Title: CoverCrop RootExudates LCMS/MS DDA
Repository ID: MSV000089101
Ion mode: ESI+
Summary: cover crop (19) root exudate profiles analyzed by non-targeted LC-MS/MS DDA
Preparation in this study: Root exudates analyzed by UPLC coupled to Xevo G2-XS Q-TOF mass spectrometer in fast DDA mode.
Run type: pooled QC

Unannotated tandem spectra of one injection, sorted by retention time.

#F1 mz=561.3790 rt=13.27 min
117.095 540
121.062 729
137.129 486
191.062 702
197.190 486
223.176 891
273.107 621
288.041 567
333.063 594
439.803 621
515.490 567
528.292 999
550.963 594
553.335 729

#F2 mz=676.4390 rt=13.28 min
69.071 118
117.095 228
131.087 118
279.101 106
351.207 110
375.196 134
439.355 118
520.512 110
530.435 94
537.472 173
577.359 90
658.480 98
661.469 173
676.445 999

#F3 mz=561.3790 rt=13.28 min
97.098 296
129.066 406
226.173 624
247.024 390
255.208 328
265.182 312
268.952 375
274.085 437
363.109 437
387.140 671
388.000 328
422.343 390
479.705 796
521.235 999

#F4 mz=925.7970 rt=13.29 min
160.114 35
369.262 38
474.388 999
474.411 352
475.392 253
475.412 105
511.938 56
523.430 43
558.405 38
594.133 32
598.365 33
786.483 37
824.562 43
898.009 35

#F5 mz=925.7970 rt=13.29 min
147.110 44
429.314 50
474.391 999
474.423 111
475.395 56
501.279 62
705.112 42
729.507 62
803.582 66
820.604 115
843.979 54
850.727 44
891.586 64
907.749 44

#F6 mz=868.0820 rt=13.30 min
175.137 381
231.101 644
285.214 447
434.288 368
470.357 999
483.382 828
560.837 381
599.447 276
657.376 263
692.344 460
751.812 749
776.540 302
792.512 460
801.461 565

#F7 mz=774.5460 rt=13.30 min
159.144 37
210.126 37
315.224 34
374.311 39
426.112 30
447.329 68
522.499 73
524.495 33
592.297 38
648.533 31
739.582 41
753.492 34
759.902 41
774.552 999

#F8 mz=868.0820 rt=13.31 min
103.077 21
441.305 34
452.341 25
462.233 31
486.990 20
546.590 25
628.522 21
700.345 21
730.928 52
735.499 26
776.552 20
823.450 21
855.092 36
868.081 999

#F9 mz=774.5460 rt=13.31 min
83.088 552
291.218 531
298.342 616
329.202 531
506.404 531
532.314 510
535.824 637
572.357 829
589.633 510
601.335 510
630.573 510
707.565 744
728.501 552
740.556 999

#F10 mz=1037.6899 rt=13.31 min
309.705 450
501.300 999
729.496 525
796.440 625
915.601 899
978.698 675
1019.725 500
1020.803 525

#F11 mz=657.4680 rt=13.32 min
159.073 161
221.141 316
224.188 161
262.232 155
300.282 264
331.278 148
452.317 148
461.253 155
520.516 206
548.366 155
594.440 187
596.537 200
617.042 174
657.460 999

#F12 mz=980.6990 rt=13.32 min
59.048 588
204.140 549
281.058 490
297.271 392
420.320 470
575.999 999
607.762 960
687.485 470
706.422 784
813.507 431
896.596 509
899.954 549
906.762 490
947.635 568

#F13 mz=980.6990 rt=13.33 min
289.206 904
349.258 476
370.293 476
377.213 452
563.380 547
642.920 999
719.501 476
720.523 500
727.441 500
867.568 523
899.961 547
907.765 689
927.867 666
963.739 547

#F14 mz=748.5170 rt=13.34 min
117.087 342
117.092 896
186.123 345
224.176 511
269.254 999
283.174 369
311.294 440
387.231 309
491.808 285
497.348 392
549.318 535
589.976 285
671.797 381
703.513 345

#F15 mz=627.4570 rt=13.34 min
57.069 578
81.032 552
128.076 867
251.200 894
267.213 999
287.245 552
383.295 578
384.190 789
389.199 631
415.263 815
439.389 789
497.374 631
574.111 841
604.551 631

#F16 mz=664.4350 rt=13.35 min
121.055 101
234.151 143
251.216 308
271.174 152
280.212 101
465.311 324
465.326 600
466.329 101
496.291 333
551.311 122
593.103 110
599.682 93
623.488 118
664.427 999

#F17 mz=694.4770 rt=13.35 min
232.160 642
285.175 678
425.373 803
533.345 589
535.378 999
553.400 624
569.384 571
575.560 714
646.439 446
659.462 589
663.446 482
678.510 803
683.579 660
686.972 660

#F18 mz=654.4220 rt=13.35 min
165.019 999
205.207 999
207.135 560
229.139 731
241.212 828
327.089 634
341.294 634
456.335 804
485.317 731
487.330 658
506.456 682
533.805 731
559.509 585
618.472 560

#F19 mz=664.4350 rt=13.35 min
210.151 84
217.154 93
252.099 67
363.198 70
427.272 75
465.304 179
465.322 171
498.393 70
511.260 73
521.308 73
524.477 81
551.332 226
647.408 73
664.440 999

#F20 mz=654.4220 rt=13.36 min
129.057 553
210.116 468
249.142 616
272.196 489
354.360 638
371.232 595
428.791 531
451.116 553
451.292 616
453.290 468
484.945 574
569.359 638
572.488 999
608.381 850

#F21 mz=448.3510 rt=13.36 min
74.097 492
124.039 317
139.001 428
189.036 317
223.134 539
280.199 333
295.084 460
348.234 396
371.286 476
381.396 603
407.329 349
408.327 999
408.355 349
430.377 697

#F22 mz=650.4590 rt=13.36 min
121.105 266
140.071 392
157.104 392
220.063 266
233.178 291
250.149 999
279.159 468
325.110 354
429.245 443
436.483 329
484.305 341
595.312 468
606.487 544
607.453 417

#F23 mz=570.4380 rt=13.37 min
73.065 440
95.094 558
133.085 741
134.100 612
175.062 376
291.186 226
327.200 215
371.059 311
371.229 999
389.180 526
462.355 279
465.725 376
544.284 247
552.444 226

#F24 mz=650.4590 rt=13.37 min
59.047 282
111.080 695
114.979 500
137.098 413
157.125 282
215.176 326
239.156 586
394.259 282
439.379 304
605.397 272
610.233 999
639.109 424
639.162 413
644.716 272

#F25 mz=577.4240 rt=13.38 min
87.100 210
125.077 205
245.235 222
247.230 137
251.179 165
268.000 387
279.195 137
293.212 188
294.209 125
337.183 313
435.372 125
475.006 125
525.464 233
577.427 999

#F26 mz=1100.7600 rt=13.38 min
145.055 120
299.260 95
349.759 137
384.324 153
415.305 999
439.265 87
564.351 195
577.359 79
714.572 87
851.316 87
1018.970 83
1020.837 149
1055.697 83
1091.643 79

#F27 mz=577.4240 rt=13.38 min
123.116 567
182.163 976
248.923 590
253.105 930
273.228 795
280.239 817
356.080 590
379.239 545
401.216 590
422.283 999
432.785 704
492.390 545
501.345 545
537.336 636

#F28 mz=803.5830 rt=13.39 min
131.074 48
159.139 62
455.308 62
563.264 48
574.331 60
615.765 53
655.410 65
660.446 84
678.432 58
762.942 58
768.642 111
785.369 53
786.556 53
803.574 999

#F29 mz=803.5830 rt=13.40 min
165.931 39
205.082 35
306.325 90
331.218 35
337.336 42
368.219 60
405.285 46
423.820 83
452.704 35
621.465 49
624.399 41
745.580 37
768.599 44
803.590 999

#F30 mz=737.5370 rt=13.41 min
117.090 773
217.120 357
233.179 333
269.227 333
349.276 678
465.338 571
534.458 321
605.487 487
612.515 797
658.573 987
659.432 547
672.502 511
686.481 476
703.193 999
